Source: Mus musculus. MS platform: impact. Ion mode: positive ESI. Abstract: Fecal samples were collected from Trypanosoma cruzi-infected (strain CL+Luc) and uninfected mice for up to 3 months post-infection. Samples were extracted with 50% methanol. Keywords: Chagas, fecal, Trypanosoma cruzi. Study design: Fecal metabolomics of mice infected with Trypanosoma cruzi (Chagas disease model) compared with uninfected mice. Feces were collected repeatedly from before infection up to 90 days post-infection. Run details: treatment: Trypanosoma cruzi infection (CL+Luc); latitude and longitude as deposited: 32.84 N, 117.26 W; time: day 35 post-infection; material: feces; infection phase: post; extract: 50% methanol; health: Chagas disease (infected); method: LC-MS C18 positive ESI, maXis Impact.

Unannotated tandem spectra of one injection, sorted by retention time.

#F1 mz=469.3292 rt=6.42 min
469.330 / 999
467.315 / 197
147.122 / 55
135.120 / 54
431.245 / 44
85.033 / 42
449.263 / 38
163.151 / 37
175.151 / 37
145.105 / 28
450.257 / 28
133.104 / 28
95.090 / 27
109.106 / 26
121.106 / 26
119.090 / 25
149.135 / 24
149.099 / 24
277.220 / 24
159.119 / 23
131.088 / 20
413.226 / 20
455.233 / 20
175.116 / 20
205.196 / 19
161.136 / 19
206.123 / 19
213.170 / 19

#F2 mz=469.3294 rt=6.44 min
469.330 / 999
467.314 / 294
449.258 / 102
467.264 / 86
135.120 / 77
413.237 / 76
431.248 / 71
121.106 / 62
85.033 / 47
95.090 / 41
450.255 / 36
159.119 / 35
177.170 / 33
361.237 / 33
466.355 / 33
93.072 / 32
123.121 / 30
412.367 / 29
173.135 / 28
107.089 / 28
221.156 / 28
163.079 / 27
255.205 / 26
175.080 / 25
241.195 / 24

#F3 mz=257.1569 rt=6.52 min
225.136 / 999
170.081 / 511
107.089 / 453
143.059 / 370
184.097 / 370
119.090 / 363
177.089 / 361
217.078 / 347
95.089 / 328
130.051 / 301
197.104 / 281
93.074 / 281
144.067 / 278
105.074 / 271
109.105 / 266
91.058 / 265
150.066 / 256
147.120 / 226
203.063 / 225
234.141 / 220
157.073 / 217
178.098 / 208
81.075 / 197
164.082 / 194
137.057 / 187
255.095 / 185
253.113 / 184
171.090 / 180

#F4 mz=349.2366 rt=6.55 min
349.237 / 999
325.209 / 90
329.204 / 77
107.090 / 75
311.192 / 75
121.104 / 73
93.074 / 70
343.218 / 68
347.218 / 65
149.098 / 60
123.047 / 59
197.050 / 59

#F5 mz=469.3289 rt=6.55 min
469.330 / 999
467.312 / 199
467.274 / 128
149.100 / 94
449.257 / 79
431.248 / 76
189.129 / 63
131.073 / 48
109.106 / 45
81.076 / 41
466.293 / 37
104.111 / 36
150.103 / 35
201.169 / 35
413.239 / 34
432.249 / 33
175.152 / 31
107.089 / 31
147.118 / 31
119.089 / 29
450.258 / 29
140.072 / 28
157.099 / 27
315.258 / 27
135.120 / 27
184.077 / 26
91.059 / 23
149.139 / 23

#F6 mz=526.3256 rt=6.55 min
526.325 / 999
490.314 / 353
490.816 / 210
142.030 / 130
131.074 / 94
491.315 / 84
201.100 / 59
230.118 / 54
429.210 / 37
165.095 / 34
132.106 / 32
109.104 / 25
288.165 / 25
181.084 / 22
449.257 / 22
411.196 / 21
194.108 / 21
145.106 / 18
259.145 / 17
403.236 / 17
431.249 / 17
163.150 / 15
132.080 / 15
467.272 / 15
133.104 / 15
313.179 / 15
523.314 / 15
159.122 / 14

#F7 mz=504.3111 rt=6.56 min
504.310 / 999
468.301 / 303
468.802 / 182
501.355 / 164
131.074 / 111
502.357 / 106
433.280 / 65
469.302 / 52
397.259 / 41
259.139 / 36
449.260 / 34
201.097 / 30
230.120 / 30
165.092 / 27
161.135 / 26
151.079 / 26
181.082 / 26
121.106 / 25
189.131 / 25
133.100 / 24
415.278 / 23
355.268 / 21
135.122 / 21
262.148 / 21
434.286 / 21
483.330 / 21
194.109 / 19
275.152 / 19

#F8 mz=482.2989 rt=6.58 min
482.298 / 999
446.288 / 288
437.267 / 167
308.297 / 166
131.073 / 110
201.098 / 95
446.792 / 88
149.099 / 74
397.275 / 70
479.273 / 65
479.305 / 53
259.141 / 50
480.289 / 49
315.232 / 48
309.301 / 41
447.288 / 40
463.285 / 38
163.153 / 35
230.125 / 34
398.280 / 34
480.338 / 33
411.329 / 33
189.131 / 32
189.167 / 32
103.081 / 31
329.207 / 31
463.322 / 28
464.284 / 28

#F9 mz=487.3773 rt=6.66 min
487.377 / 999
484.348 / 533
485.352 / 271
441.339 / 93
423.326 / 60
147.121 / 42
159.124 / 37
121.104 / 35
485.261 / 34
442.341 / 32
199.154 / 28
467.291 / 25
173.137 / 25
232.149 / 24
189.168 / 22
175.157 / 21
185.139 / 21
123.121 / 21
149.133 / 21
109.107 / 21
149.100 / 20

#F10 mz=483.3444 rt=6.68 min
483.345 / 999
481.329 / 229
446.287 / 19
333.243 / 15
109.104 / 11
175.152 / 10
149.104 / 9
308.298 / 9
446.787 / 8
131.075 / 8
463.264 / 7

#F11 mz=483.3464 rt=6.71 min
483.347 / 999
481.331 / 142
333.244 / 13
480.280 / 9
241.156 / 7
126.025 / 7
149.101 / 7
308.295 / 6
149.137 / 6
441.338 / 6
397.273 / 5
161.138 / 5

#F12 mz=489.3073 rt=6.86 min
489.307 / 999
487.377 / 487
486.364 / 146
453.291 / 96
453.797 / 76
454.303 / 29
122.031 / 28
201.100 / 25
117.095 / 24
131.073 / 22
81.074 / 21
107.090 / 21
460.311 / 21
375.204 / 20
143.090 / 19
165.093 / 19
130.053 / 17
145.105 / 17
289.142 / 16
355.222 / 15

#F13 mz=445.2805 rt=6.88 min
445.280 / 999
149.101 / 601
189.131 / 225
425.344 / 183
409.771 / 149
409.268 / 145
201.100 / 140
174.096 / 118
175.117 / 109
194.111 / 101
151.080 / 92
147.122 / 84
203.148 / 82
259.141 / 74
203.118 / 73
173.137 / 71
161.138 / 71
145.105 / 70
149.138 / 65
443.356 / 64
109.105 / 62
107.088 / 61
410.273 / 61
123.121 / 57
213.167 / 56
181.083 / 54
230.122 / 51
173.089 / 50

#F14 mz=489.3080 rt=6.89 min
489.306 / 999
487.376 / 382
486.365 / 60
453.299 / 57
453.796 / 39
375.205 / 26
317.159 / 26
355.219 / 21
460.304 / 20
419.210 / 19
135.120 / 19
445.274 / 18
149.133 / 17
131.077 / 16
175.116 / 15
460.804 / 15
175.139 / 15
165.097 / 14
440.326 / 14
103.042 / 13
117.096 / 13
487.240 / 13
161.136 / 12
371.243 / 12
122.035 / 12
107.088 / 12

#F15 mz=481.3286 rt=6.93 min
481.331 / 999
317.248 / 280
187.040 / 135
184.078 / 72
318.251 / 63
104.110 / 37
125.004 / 32
479.311 / 20
165.094 / 20
86.100 / 18
240.102 / 17
149.101 / 16
181.031 / 14
315.236 / 14
355.212 / 12
337.212 / 11
173.135 / 11
109.104 / 9
188.044 / 9

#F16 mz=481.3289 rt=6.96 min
481.329 / 999
317.247 / 166
187.040 / 68
318.251 / 43
184.076 / 37
224.096 / 30
104.110 / 25
240.103 / 12
479.309 / 12
181.026 / 11
125.002 / 11
165.093 / 11
86.100 / 9
149.100 / 8
463.318 / 7
95.089 / 7
355.217 / 7
445.281 / 7
149.135 / 6
163.158 / 6
425.350 / 6
105.074 / 6
333.242 / 5
464.292 / 5
81.075 / 5

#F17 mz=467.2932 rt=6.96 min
467.295 / 999
465.300 / 256
149.100 / 164
189.130 / 97
315.230 / 52
292.306 / 45
175.115 / 37
199.149 / 32
355.214 / 31
431.286 / 30
255.218 / 28
438.286 / 28
95.090 / 26
107.088 / 26
121.102 / 25
464.314 / 24
411.361 / 24
150.099 / 24
427.272 / 24
438.788 / 23
126.025 / 23
203.147 / 23
240.146 / 23
180.104 / 23
133.105 / 22
337.194 / 22
149.139 / 21
109.107 / 20

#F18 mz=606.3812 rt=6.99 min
606.379 / 999
570.367 / 271
570.872 / 140
131.074 / 112
571.371 / 80
142.942 / 34
230.121 / 28
355.215 / 22
117.095 / 21
259.135 / 21
603.382 / 20
201.100 / 19
604.388 / 17
103.078 / 16
199.024 / 15
172.948 / 15
345.197 / 13
337.208 / 13
385.218 / 12
571.871 / 12
449.206 / 11
133.091 / 10
539.270 / 10
190.960 / 10
174.091 / 9
327.181 / 9
557.280 / 9
371.246 / 9

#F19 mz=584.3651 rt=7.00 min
584.366 / 999
548.356 / 273
548.857 / 171
131.074 / 152
549.357 / 63
201.098 / 24
230.121 / 21
549.859 / 19
103.080 / 18
259.141 / 14
132.077 / 12
345.191 / 11
499.322 / 10
117.095 / 10
223.127 / 9
288.157 / 9
581.414 / 9
548.255 / 9
356.269 / 9
519.337 / 9
517.323 / 9
377.219 / 9

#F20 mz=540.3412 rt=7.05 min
540.341 / 999
504.329 / 156
504.831 / 105
131.074 / 51
505.333 / 40
117.097 / 17
103.079 / 16
201.100 / 16
259.143 / 16
175.140 / 16
230.119 / 13
511.839 / 10
242.287 / 10
537.315 / 10
132.107 / 9
469.283 / 9
303.145 / 9
132.080 / 8
505.838 / 8
512.345 / 8
538.344 / 8
149.135 / 7
162.910 / 7
181.082 / 7
538.302 / 7
133.105 / 6

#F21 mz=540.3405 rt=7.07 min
540.341 / 999
504.330 / 96
504.834 / 59
131.075 / 42
505.337 / 26
201.102 / 14
511.339 / 14
230.119 / 11
132.104 / 11
242.289 / 11
175.140 / 10
505.835 / 10
117.095 / 9
361.193 / 9
259.141 / 8
537.348 / 8
103.042 / 7
81.076 / 7
535.324 / 6
511.848 / 6
189.118 / 5

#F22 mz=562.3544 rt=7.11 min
562.354 / 999
526.345 / 88
526.848 / 52
527.352 / 28
131.076 / 24
117.094 / 19
533.345 / 16
175.138 / 15
521.294 / 14
463.252 / 13
103.043 / 12
559.339 / 11
559.386 / 10
347.173 / 9
533.848 / 9
405.209 / 8
201.097 / 8
429.296 / 7
560.338 / 7
109.107 / 7
103.079 / 7
233.180 / 7
527.834 / 7
95.090 / 7
447.308 / 7
313.202 / 7
281.250 / 6
403.237 / 6

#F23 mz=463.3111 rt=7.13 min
151.079 / 999
131.075 / 119
451.275 / 111
152.083 / 91
433.268 / 83
135.123 / 72
191.110 / 70
461.273 / 63
415.253 / 60
165.094 / 58
121.104 / 58
133.107 / 48
159.121 / 46
161.138 / 45
452.279 / 44
463.313 / 39
149.102 / 39
150.102 / 35
205.130 / 34
434.269 / 34
95.091 / 31

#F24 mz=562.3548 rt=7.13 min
562.354 / 999
526.344 / 68
526.845 / 67
117.095 / 29
527.345 / 24
281.251 / 23
559.337 / 23
560.337 / 22
521.292 / 20
533.357 / 19
175.137 / 15
289.133 / 14
142.940 / 13
405.209 / 13
531.331 / 11
533.872 / 11
89.065 / 11
81.036 / 11
131.074 / 11
509.313 / 10
347.170 / 10
103.045 / 10
201.099 / 10
135.119 / 10
148.007 / 10
367.345 / 9
473.292 / 9

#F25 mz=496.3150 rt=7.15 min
496.314 / 999
460.302 / 51
116.076 / 49
467.309 / 43
451.275 / 38
467.811 / 37
494.345 / 37
460.802 / 34
124.041 / 29
389.216 / 28
95.090 / 25
433.259 / 25
117.098 / 22
493.328 / 21
452.278 / 21
131.073 / 21
87.048 / 20
155.019 / 20
331.179 / 18
429.320 / 17
447.252 / 17
447.284 / 15
223.113 / 14
175.150 / 14
217.178 / 13

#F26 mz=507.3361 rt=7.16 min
505.324 / 999
477.327 / 195
504.297 / 133
487.310 / 120
433.244 / 112
504.806 / 106
467.348 / 81
458.339 / 70
375.202 / 70
184.076 / 63
103.042 / 61
491.282 / 61
151.078 / 56
459.316 / 54
441.304 / 53
468.294 / 52
161.135 / 51
478.333 / 50
474.304 / 47
109.104 / 46
434.256 / 43
135.121 / 42
475.277 / 42
189.164 / 41
117.094 / 40
104.113 / 39
473.326 / 38
299.151 / 37

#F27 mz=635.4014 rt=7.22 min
635.401 / 999
599.390 / 256
357.235 / 237
599.893 / 183
131.074 / 129
339.224 / 93
375.241 / 85
600.397 / 60
600.896 / 33
103.079 / 32
355.219 / 30
358.234 / 30
230.120 / 27
189.113 / 25
353.208 / 22
335.190 / 22
201.100 / 21
371.213 / 17
133.089 / 16
340.223 / 16
403.233 / 16
443.270 / 15
632.368 / 15
117.095 / 15
175.134 / 15
132.074 / 15
461.281 / 14
633.399 / 14

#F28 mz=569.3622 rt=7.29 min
569.362 / 999
533.351 / 89
533.852 / 51
131.074 / 45
117.096 / 33
534.356 / 22
142.942 / 18
175.137 / 17
540.360 / 15
165.094 / 12
230.119 / 10
540.856 / 10
429.285 / 9
534.850 / 8
477.273 / 8
103.043 / 7
255.160 / 6
259.143 / 6
243.290 / 6
361.193 / 6
233.179 / 6
357.275 / 5

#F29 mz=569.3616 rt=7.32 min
569.360 / 999
533.352 / 44
533.850 / 30
117.095 / 28
131.073 / 20
175.137 / 17
540.360 / 15
165.094 / 15
361.185 / 12
540.861 / 11
535.308 / 11
313.201 / 10
142.942 / 10
534.348 / 9
419.229 / 9
303.145 / 9
477.263 / 7
541.364 / 6
233.179 / 6
487.331 / 5
331.212 / 5
103.077 / 5

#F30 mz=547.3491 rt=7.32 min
547.348 / 999
511.338 / 43
511.839 / 25
117.096 / 23
518.348 / 22
518.848 / 20
175.135 / 19
131.075 / 18
505.327 / 17
523.335 / 15
433.242 / 13
545.364 / 12
236.078 / 10
512.339 / 10
317.158 / 9
375.198 / 9
99.084 / 8
201.099 / 8
87.049 / 8
157.127 / 7
544.335 / 7
161.088 / 7
524.330 / 7
115.078 / 7
447.290 / 7
108.092 / 7
313.200 / 6
294.116 / 6

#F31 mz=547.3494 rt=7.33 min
547.348 / 999
511.338 / 54
117.095 / 29
511.839 / 23
518.339 / 22
375.200 / 21
518.841 / 20
131.074 / 20
523.331 / 18
512.340 / 15
317.163 / 14
505.329 / 13
175.134 / 12
433.244 / 12
545.344 / 12
103.042 / 10
233.176 / 9
491.279 / 9
99.084 / 7
255.159 / 7
236.080 / 7
313.205 / 7
519.346 / 6
487.286 / 6
487.322 / 6
318.168 / 6
87.049 / 6
376.201 / 5

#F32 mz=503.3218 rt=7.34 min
503.322 / 999
467.312 / 521
467.814 / 245
501.357 / 115
122.030 / 87
468.316 / 59
131.073 / 51
500.378 / 51
451.279 / 50
145.104 / 38
143.089 / 35
500.341 / 33
468.805 / 32
159.121 / 30
164.042 / 29
129.074 / 29
157.105 / 29
147.122 / 28
501.285 / 26
230.119 / 25
433.264 / 25
183.119 / 24
121.105 / 24
119.090 / 23
259.141 / 21
461.270 / 20
133.105 / 20
327.182 / 20

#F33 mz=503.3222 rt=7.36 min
503.322 / 999
467.312 / 345
467.814 / 270
501.356 / 199
122.031 / 83
500.383 / 47
164.042 / 40
131.077 / 39
468.317 / 34
169.105 / 31
501.304 / 30
468.817 / 28
129.073 / 25
105.074 / 25
451.287 / 24
143.089 / 23
469.316 / 23
155.092 / 20
157.106 / 20
389.256 / 19
121.106 / 19
194.111 / 18
103.078 / 18
119.089 / 18
141.074 / 18
171.118 / 18
182.111 / 16
487.311 / 16

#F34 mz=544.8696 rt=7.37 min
511.340 / 999
523.333 / 903
518.346 / 892
175.136 / 756
117.094 / 667
375.204 / 653
505.322 / 653
433.241 / 627
511.839 / 624
543.324 / 553
103.042 / 473
491.287 / 455
233.179 / 406
519.345 / 350
313.203 / 337
518.841 / 297
389.250 / 283
501.327 / 270
512.337 / 270
236.077 / 263
255.158 / 254
161.083 / 252
99.084 / 236
542.298 / 232
317.160 / 230
524.335 / 210
506.321 / 205

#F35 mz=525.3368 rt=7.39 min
525.336 / 999
496.333 / 48
184.077 / 36
142.942 / 26
489.323 / 23
117.096 / 22
496.839 / 21
447.262 / 19
131.076 / 18
505.305 / 16
523.333 / 16
489.827 / 15
455.338 / 15
175.134 / 15
331.180 / 15
490.324 / 13
117.056 / 13
389.232 / 11
497.334 / 10
438.243 / 10
507.347 / 10
341.310 / 10
186.024 / 10
233.179 / 9

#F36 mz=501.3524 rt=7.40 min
501.358 / 999
499.379 / 266
467.313 / 217
467.814 / 171
122.031 / 49
498.366 / 44
468.312 / 24
131.075 / 22
163.154 / 19
95.088 / 18
201.101 / 18
147.122 / 18
166.093 / 17
175.137 / 16
194.110 / 16
468.818 / 16
145.103 / 14
93.074 / 14
481.363 / 14
498.287 / 13

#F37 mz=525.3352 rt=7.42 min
525.335 / 999
496.333 / 48
184.077 / 26
489.325 / 23
389.214 / 20
447.262 / 19
505.297 / 19
496.833 / 18
117.094 / 16
117.058 / 16
142.943 / 13
455.334 / 13
523.323 / 12
175.136 / 12
331.208 / 11
131.072 / 11
522.328 / 9
371.208 / 9
497.333 / 9
505.336 / 9
313.202 / 9
123.122 / 8
115.080 / 8
456.337 / 8
489.823 / 7
186.021 / 7
487.333 / 7
429.244 / 7

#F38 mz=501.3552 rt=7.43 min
501.357 / 999
499.378 / 293
467.312 / 237
467.811 / 116
498.368 / 52
468.318 / 34
161.137 / 29
107.090 / 28
157.107 / 28
498.329 / 28
201.100 / 26
131.071 / 24
159.120 / 23
498.307 / 22
208.100 / 20
487.314 / 20
135.120 / 19

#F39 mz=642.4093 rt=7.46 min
642.409 / 999
606.397 / 145
469.366 / 131
131.074 / 109
606.900 / 99
165.094 / 98
357.234 / 33
607.401 / 33
339.222 / 32
470.371 / 29
103.079 / 22
175.136 / 20
321.243 / 19
117.094 / 18
639.402 / 15
640.484 / 14
375.248 / 14
199.025 / 14
639.485 / 12
607.909 / 12
346.280 / 10
613.403 / 10
539.275 / 10
233.172 / 10
358.243 / 10
136.924 / 9
345.240 / 8

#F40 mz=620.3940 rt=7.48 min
620.395 / 999
584.386 / 150
131.074 / 96
584.885 / 90
585.388 / 51
117.095 / 29
103.080 / 19
371.216 / 14
175.132 / 13
617.396 / 12
233.180 / 10
502.237 / 10
115.079 / 10
223.132 / 9
133.086 / 9
618.399 / 8
591.381 / 8
591.894 / 8
327.177 / 8
565.358 / 8
109.106 / 8
618.359 / 7
189.112 / 7
255.157 / 7

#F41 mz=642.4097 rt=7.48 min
642.407 / 999
606.398 / 97
469.365 / 85
606.899 / 74
131.074 / 55
165.094 / 47
607.401 / 37
117.096 / 29
470.372 / 21
175.134 / 19
357.232 / 19
613.412 / 18
613.903 / 16
639.488 / 14
233.177 / 14
87.047 / 12
199.027 / 11
230.120 / 11
133.089 / 10
259.140 / 10
343.224 / 10
339.221 / 10
157.127 / 10
371.242 / 10
313.201 / 10
346.276 / 9
640.421 / 9
389.252 / 9

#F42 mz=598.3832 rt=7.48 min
598.381 / 999
562.372 / 116
562.873 / 94
131.075 / 88
563.376 / 34
117.096 / 27
175.137 / 20
103.079 / 18
595.378 / 18
569.374 / 12
563.882 / 12
299.266 / 11
89.063 / 11
419.223 / 11
361.183 / 10
189.115 / 10
477.268 / 9
233.178 / 9
279.231 / 7
362.195 / 7
593.353 / 7

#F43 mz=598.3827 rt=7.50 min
598.382 / 999
562.374 / 65
562.872 / 53
131.075 / 23
117.094 / 22
175.136 / 21
563.376 / 19
569.881 / 15
569.378 / 14
103.042 / 14
593.351 / 13
361.189 / 12
419.230 / 12
233.178 / 10
103.079 / 9
462.264 / 7
487.329 / 6
595.292 / 6
371.250 / 6
477.272 / 6
313.200 / 5
389.250 / 5

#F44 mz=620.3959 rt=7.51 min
620.396 / 999
584.384 / 40
584.889 / 38
131.075 / 36
175.136 / 33
117.094 / 28
591.389 / 17
585.385 / 12
405.208 / 12
591.889 / 11
617.378 / 11
233.178 / 11
347.169 / 9
165.094 / 9
289.129 / 9
163.103 / 9
103.042 / 8
99.086 / 8
353.200 / 8
195.004 / 7
331.208 / 7
618.397 / 7
463.255 / 6

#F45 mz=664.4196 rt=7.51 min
664.421 / 999
117.095 / 60
175.137 / 45
628.406 / 37
131.074 / 32
628.915 / 31
377.180 / 29
635.425 / 25
661.450 / 21
635.922 / 19
81.035 / 15
629.411 / 14
319.140 / 14
662.377 / 12
255.159 / 12
636.418 / 11
639.370 / 11
545.374 / 10
551.296 / 10
435.227 / 10
447.295 / 10
157.106 / 10
197.119 / 9
133.089 / 9
99.085 / 9
403.240 / 8
103.042 / 8

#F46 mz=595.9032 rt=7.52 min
562.370 / 999
117.095 / 895
562.873 / 885
175.138 / 600
569.375 / 594
569.882 / 581
131.074 / 552
419.224 / 357
233.178 / 349
563.374 / 305
103.044 / 289
303.145 / 281
535.317 / 243
593.359 / 243
477.267 / 242
361.186 / 227
99.085 / 218
594.347 / 207
115.082 / 202
457.326 / 196
592.884 / 194
87.049 / 189
592.381 / 189
291.218 / 184
462.260 / 164
313.199 / 141
420.232 / 124
389.251 / 119

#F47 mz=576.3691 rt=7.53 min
576.369 / 999
540.358 / 58
540.862 / 39
117.095 / 32
131.074 / 24
175.138 / 22
547.367 / 20
541.363 / 16
103.044 / 15
87.049 / 14
99.084 / 13
375.198 / 13
357.252 / 11
547.862 / 10
313.201 / 10
572.844 / 10
371.240 / 7
549.322 / 7
573.339 / 7
433.243 / 6
157.126 / 6
233.175 / 6
317.158 / 6
108.093 / 6
149.101 / 6
385.216 / 6
541.867 / 6

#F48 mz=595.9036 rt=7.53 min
117.095 / 999
562.371 / 635
175.135 / 586
569.381 / 572
131.074 / 469
477.268 / 459
569.881 / 434
361.184 / 389
593.354 / 383
103.043 / 370
535.308 / 368
87.048 / 361
419.228 / 271
562.871 / 270
594.349 / 250
157.122 / 237
389.252 / 237
99.086 / 213
255.157 / 213
563.382 / 202
303.143 / 197
331.212 / 197
592.382 / 193
186.126 / 183
447.295 / 172
592.895 / 152
233.177 / 151
478.267 / 147

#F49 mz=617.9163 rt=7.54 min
584.382 / 999
175.136 / 875
131.074 / 737
591.389 / 723
117.095 / 629
584.888 / 611
405.211 / 531
103.043 / 523
614.404 / 427
579.332 / 422
521.298 / 409
233.177 / 380
463.252 / 324
313.208 / 313
615.410 / 301
347.171 / 295
99.085 / 290
591.885 / 282
231.110 / 269
157.107 / 262
389.261 / 262
616.345 / 256
115.078 / 231
87.048 / 228
331.212 / 222
614.918 / 209
464.253 / 199
103.079 / 181

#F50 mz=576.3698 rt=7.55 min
576.368 / 999
117.095 / 31
540.359 / 29
547.368 / 27
175.136 / 24
375.203 / 20
540.861 / 20
433.244 / 19
99.085 / 14
103.043 / 14
491.281 / 14
547.866 / 14
541.367 / 13
87.049 / 12
487.326 / 10
157.128 / 9
131.074 / 9
549.324 / 9
548.368 / 8
253.221 / 8
371.244 / 7
429.285 / 7
541.865 / 7
317.157 / 7
573.349 / 7
108.089 / 6
357.251 / 6
376.202 / 6

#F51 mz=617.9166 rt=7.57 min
591.393 / 999
117.094 / 751
614.407 / 586
584.373 / 564
584.894 / 472
463.251 / 366
131.075 / 353
616.350 / 333
175.138 / 330
347.173 / 319
389.253 / 310
165.094 / 283
233.177 / 283
585.392 / 263
103.043 / 250
405.211 / 227
591.885 / 207
615.411 / 207
157.126 / 194
579.338 / 182
313.199 / 180
614.910 / 180
87.048 / 164
592.385 / 159
115.080 / 151
108.090 / 147
289.127 / 145
580.346 / 145
